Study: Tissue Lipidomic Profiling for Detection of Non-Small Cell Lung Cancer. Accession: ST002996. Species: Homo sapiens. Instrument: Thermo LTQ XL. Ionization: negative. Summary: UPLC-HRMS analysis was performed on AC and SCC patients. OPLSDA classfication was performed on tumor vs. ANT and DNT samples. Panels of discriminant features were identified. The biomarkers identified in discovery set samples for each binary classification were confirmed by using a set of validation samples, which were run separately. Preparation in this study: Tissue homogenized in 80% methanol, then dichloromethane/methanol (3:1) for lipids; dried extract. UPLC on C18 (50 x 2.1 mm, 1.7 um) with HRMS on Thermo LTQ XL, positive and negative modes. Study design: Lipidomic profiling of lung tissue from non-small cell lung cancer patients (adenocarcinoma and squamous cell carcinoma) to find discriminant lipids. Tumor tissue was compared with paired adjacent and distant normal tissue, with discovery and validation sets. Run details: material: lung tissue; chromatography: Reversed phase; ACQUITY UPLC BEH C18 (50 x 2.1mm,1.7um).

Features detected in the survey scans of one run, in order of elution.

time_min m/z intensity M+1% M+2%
5.29 185.046 1.9e5 - -
5.29 248.082 1.6e5 - -
5.31 1062.608 4.7e5 39 -
5.31 931.538 2.6e5 - -
5.31 812.546 2.5e5 - -
5.31 134.864 2.1e5 - -
5.31 224.023 1.6e5 - -
5.31 122.035 1.6e5 - -
5.33 893.503 4.9e5 - -
5.33 897.369 3.9e5 - -
5.33 895.368 3.2e5 83 -
5.33 138.969 3.2e5 - -
5.33 109.998 2.1e5 - -
5.33 133.039 2.0e5 - -
5.33 183.030 2.0e5 - -
5.33 766.541 1.8e5 - -
5.33 325.095 1.8e5 - -
5.33 121.003 1.7e5 - -
5.33 148.050 1.7e5 - -
5.33 382.088 1.6e5 - -
5.33 207.031 1.4e5 - -
5.35 279.053 4.4e5 - -
5.35 946.386 4.1e5 - -
5.35 959.570 3.7e5 67 -
5.35 945.385 3.5e5 - -
5.35 894.370 3.4e5 - -
5.35 944.384 2.7e5 - -
5.35 585.329 2.5e5 - -
5.35 168.835 1.9e5 - -
5.35 891.369 1.5e5 - -
5.35 159.019 1.2e5 - -
5.35 820.417 9.0e4 - -
5.36 947.385 5.2e5 47 -
5.36 943.520 5.0e5 77 -
5.36 785.535 4.3e5 55 -
5.36 209.046 2.5e5 - -
5.36 941.384 2.3e5 44 -
5.36 869.429 2.3e5 76 -
5.36 134.035 2.0e5 - -
5.36 161.009 1.5e5 - -
5.36 171.019 1.4e5 - -
5.36 193.051 1.3e5 - -
5.36 181.051 1.1e5 - -
5.36 278.057 1.1e5 - -
5.36 225.041 1.0e5 - -
5.36 116.982 9.3e4 - -
5.38 390.871 2.2e5 - -
5.38 275.994 2.1e5 - -
5.38 248.058 1.5e5 - -
5.38 195.810 1.2e5 - -
5.38 136.998 1.2e5 - -
5.38 197.807 1.2e5 - -
5.38 171.066 1.2e5 - -
5.38 971.543 1.0e5 - -
5.38 360.715 9.7e4 - -
5.40 1137.635 4.6e5 - -
5.40 172.051 1.6e5 - -
5.40 156.056 1.2e5 - -
5.40 969.401 1.2e5 - -
5.40 957.553 1.1e5 - -
5.40 214.851 1.0e5 - -
5.40 289.037 8.7e4 - -
5.40 205.051 6.2e4 - -
5.42 161.044 3.1e5 - -
5.42 973.401 2.9e5 51 45
5.42 971.399 2.5e5 92 -
5.42 970.400 2.2e5 - -
5.42 985.586 1.6e5 - -
5.42 196.983 1.1e5 - -
5.42 106.040 1.1e5 - -
5.42 473.283 8.3e4 - -
5.42 200.046 8.2e4 - -
5.42 129.054 7.3e4 - -
5.42 168.056 5.9e4 - -
5.44 137.023 3.9e5 - -
5.44 969.535 2.9e5 65 -
5.44 967.401 1.9e5 - -
5.44 149.035 1.0e5 - -
5.44 210.030 9.9e4 - -
5.44 532.926 8.7e4 - -
5.44 163.003 7.7e4 - -
5.44 118.028 5.4e4 - -
5.46 1138.641 2.6e5 - -
5.46 351.074 2.2e5 - -
5.46 895.444 1.9e5 55 -
5.46 147.030 1.4e5 - -
5.46 788.521 1.1e5 - -
5.46 242.176 1.0e5 - -
5.46 678.397 9.7e4 - -
5.46 208.026 7.0e4 - -
5.46 893.542 6.4e4 - -
5.46 183.946 5.6e4 - -
5.48 121.039 2.6e5 - -
5.48 764.565 2.5e5 - -
5.48 139.014 6.7e4 - -
5.48 126.018 5.5e4 - -
5.50 867.541 1.9e5 - -
5.50 120.055 9.3e4 - -
5.50 159.066 7.6e4 - -
5.50 677.552 7.4e4 - -
